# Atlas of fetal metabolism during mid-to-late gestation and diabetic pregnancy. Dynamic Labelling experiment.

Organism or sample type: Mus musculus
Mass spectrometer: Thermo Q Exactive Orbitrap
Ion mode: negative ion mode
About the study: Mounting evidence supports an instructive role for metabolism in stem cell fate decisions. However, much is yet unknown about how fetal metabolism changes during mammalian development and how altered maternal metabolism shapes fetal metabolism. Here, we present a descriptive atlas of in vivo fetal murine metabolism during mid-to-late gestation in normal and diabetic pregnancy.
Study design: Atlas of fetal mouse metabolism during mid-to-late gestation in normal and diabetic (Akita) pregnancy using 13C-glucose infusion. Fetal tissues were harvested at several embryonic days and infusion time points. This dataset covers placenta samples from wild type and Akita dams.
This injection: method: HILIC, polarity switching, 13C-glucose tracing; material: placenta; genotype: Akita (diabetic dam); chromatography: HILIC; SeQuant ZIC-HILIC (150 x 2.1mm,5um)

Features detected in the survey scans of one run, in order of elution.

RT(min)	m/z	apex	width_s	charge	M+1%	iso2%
15.94	286.9108	2.0e4	77	-	-	-
15.94	386.8456	1.1e4	157	-	-	-
15.99	134.8930	1.4e4	53	-	-	-
15.99	222.9253	7.2e3	60	-	-	-
16.05	208.9332	4.2e4	77	-	-	-
16.05	288.9077	1.0e4	66	-	-	-
16.05	246.0560	8.3e3	43	-	-	-
16.05	274.8911	6.8e3	37	-	-	-
16.10	129.9986	6.9e3	40	-	-	-
16.16	210.9301	1.8e4	67	-	-	-
16.16	227.1639	8.6e3	40	-	-	-
16.16	135.0799	7.3e3	17	-	-	-
16.21	281.1496	7.2e3	33	-	-	-
16.21	155.0810	6.9e3	13	-	-	-
16.27	238.8688	8.2e3	36	-	-	-
16.27	144.0650	7.7e3	30	-	-	-
16.38	176.0449	8.7e3	60	-	-	-
16.38	200.1722	8.5e3	123	-	-	-
16.43	416.8308	1.1e4	26	-	-	-
16.43	71.0123	8.1e3	60	-	-	-
16.43	122.0312	7.0e3	30	-	-	-
16.49	310.8842	9.1e3	33	-	-	-
16.55	414.8432	8.0e4	496	-	-	-
16.55	188.0338	3.4e4	699	-	-	-
16.55	184.9364	1.4e4	348	-	-	-
16.55	184.0606	7.6e3	33	-	-	-
16.55	386.1805	7.3e3	33	-	-	-
16.60	436.8248	5.2e4	512	-	-	-
16.60	396.8330	1.2e4	76	-	-	-
16.60	308.0562	8.3e3	90	-	-	-
16.60	139.9365	7.5e3	33	-	-	-
16.60	198.9351	7.0e3	20	-	-	-
16.66	478.8067	7.9e3	30	-	-	-
16.71	358.8908	9.8e3	96	-	-	-
16.71	237.8699	9.0e3	90	-	-	-
16.77	166.0602	2.7e4	87	-	-	-
16.77	352.8400	1.6e4	413	-	-	-
16.77	277.1831	1.2e4	749	-	-	-
16.77	240.8694	1.2e4	160	-	-	-
16.77	343.0618	9.5e3	57	-	-	-
